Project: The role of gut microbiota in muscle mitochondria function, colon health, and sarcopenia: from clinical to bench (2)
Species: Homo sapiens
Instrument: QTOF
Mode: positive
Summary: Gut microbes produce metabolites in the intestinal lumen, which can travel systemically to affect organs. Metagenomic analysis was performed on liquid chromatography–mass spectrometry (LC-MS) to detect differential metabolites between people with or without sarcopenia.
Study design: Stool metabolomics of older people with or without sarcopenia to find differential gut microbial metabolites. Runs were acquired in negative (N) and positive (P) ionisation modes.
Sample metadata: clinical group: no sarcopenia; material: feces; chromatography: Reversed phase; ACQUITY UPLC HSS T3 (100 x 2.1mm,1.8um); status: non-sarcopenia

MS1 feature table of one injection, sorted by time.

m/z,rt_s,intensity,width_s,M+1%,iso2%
562.211,195,3.6e2,4,-,-
137.097,195,3.5e2,14,-,-
139.075,195,3.1e2,5,-,-
323.146,195,2.7e2,3,-,-
172.989,195,2.4e2,5,-,-
269.137,196,6.3e2,22,-,-
97.065,196,4.3e2,28,-,-
258.206,196,1.0e3,3,-,-
567.166,196,4.6e2,8,-,-
309.178,196,3.5e2,2,-,-
320.233,197,5.3e2,3,-,-
282.191,197,8.5e2,2,-,-
321.147,198,9.9e2,3,-,-
303.137,198,7.4e2,3,-,-
359.103,198,6.0e2,2,-,-
271.117,199,8.4e2,3,-,-
137.060,199,6.6e2,5,-,-
125.025,200,3.2e2,11,-,-
265.144,200,4.3e2,5,-,-
282.134,201,5.1e2,3,-,-
309.181,202,5.6e2,3,-,-
279.170,202,6.1e2,4,-,-
156.102,202,6.0e2,3,-,-
91.055,202,2.6e2,4,-,-
347.124,203,5.6e2,2,-,-
183.102,203,3.6e2,4,-,-
247.058,203,8.5e2,2,-,-
497.235,203,4.9e2,2,-,-
207.065,203,3.2e2,2,-,-
305.160,204,5.4e2,3,-,-
177.948,204,3.4e2,3,-,-
131.930,204,3.1e2,7,-,-
321.094,205,5.4e2,2,-,-
115.076,205,2.8e2,2,-,-
213.043,205,3.2e2,2,-,-
183.094,206,1.1e3,2,-,-
281.094,206,3.7e2,3,-,-
94.041,207,2.7e2,5,-,-
214.144,207,1.0e3,2,-,-
269.101,207,6.2e2,2,-,-
